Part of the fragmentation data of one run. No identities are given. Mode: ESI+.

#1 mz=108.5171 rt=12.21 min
(78.001 10), (86.007 11), (87.004 100), (95.914 8), (95.990 9), (96.009 68), (97.007 14), (98.014 7)

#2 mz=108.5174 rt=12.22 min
(77.997 4), (86.007 7), (87.003 100), (95.012 9), (96.009 65), (98.016 7), (99.946 7), (106.018 7)

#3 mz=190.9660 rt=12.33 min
(107.930 6), (125.109 6), (133.913 12), (138.103 10), (140.952 10), (146.099 13), (148.065 12), (149.938 26), (150.066 6), (150.933 5), (164.980 15), (167.950 100), (168.134 6), (168.946 7), (169.952 10), (170.000 10), (170.981 11), (173.082 9), (174.989 10), (185.152 14), (185.966 15), (186.132 8), (186.937 10)

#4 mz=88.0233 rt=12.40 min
(77.999 100)

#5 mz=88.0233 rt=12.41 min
(85.519 100)

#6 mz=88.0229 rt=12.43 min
(78.001 100), (88.020 58)

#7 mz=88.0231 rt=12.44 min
(77.997 79), (80.015 100), (86.005 94), (88.021 94)

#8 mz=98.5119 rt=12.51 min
(77.999 13), (84.011 11), (86.007 8), (87.004 92), (90.947 7), (96.009 100)

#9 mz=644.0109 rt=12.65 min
(86.093 14), (212.965 13), (220.080 11), (242.905 9), (252.955 15), (256.911 10), (288.893 16), (296.988 11), (330.701 12), (348.383 10), (352.788 13), (352.945 11), (353.731 9), (360.975 9), (379.871 10), (380.116 9), (388.864 9), (409.937 11), (415.352 10), (419.706 9), (430.016 9), (432.365 14), (457.980 9), (463.479 11), (466.889 10), (511.942 11), (512.787 14), (516.517 10), (527.010 10), (531.477 10), (559.442 9), (559.631 11), (561.532 10), (572.500 10), (603.825 12), (644.013 100)

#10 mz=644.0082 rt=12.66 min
(160.001 11), (172.940 19), (183.882 15), (210.853 15), (231.078 12), (260.089 11), (262.975 17), (275.792 11), (327.171 9), (332.181 14), (335.861 15), (340.128 9), (341.069 9), (342.806 10), (366.688 9), (379.055 9), (398.292 15), (429.814 10), (432.818 10), (454.945 11), (455.289 19), (480.930 12), (484.794 12), (490.921 14), (500.010 11), (505.393 12), (505.993 10), (528.296 10), (538.128 10), (540.320 11), (557.837 11), (564.189 15), (565.968 12), (573.465 16), (629.339 12), (644.009 100)

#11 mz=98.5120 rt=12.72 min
(78.000 10), (87.005 100), (88.025 6), (90.950 10), (95.012 21), (96.009 58)

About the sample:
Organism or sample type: Escherichia coli
Acquired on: maXis 4G
Preparation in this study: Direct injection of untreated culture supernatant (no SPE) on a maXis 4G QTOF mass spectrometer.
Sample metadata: material: culture supernatant; setting: American Gut bloom isolates; extract: untreated, no SPE; method: direct injection, maXis 4G
Data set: AMG Bloom Attack untreated supernatant
Accession: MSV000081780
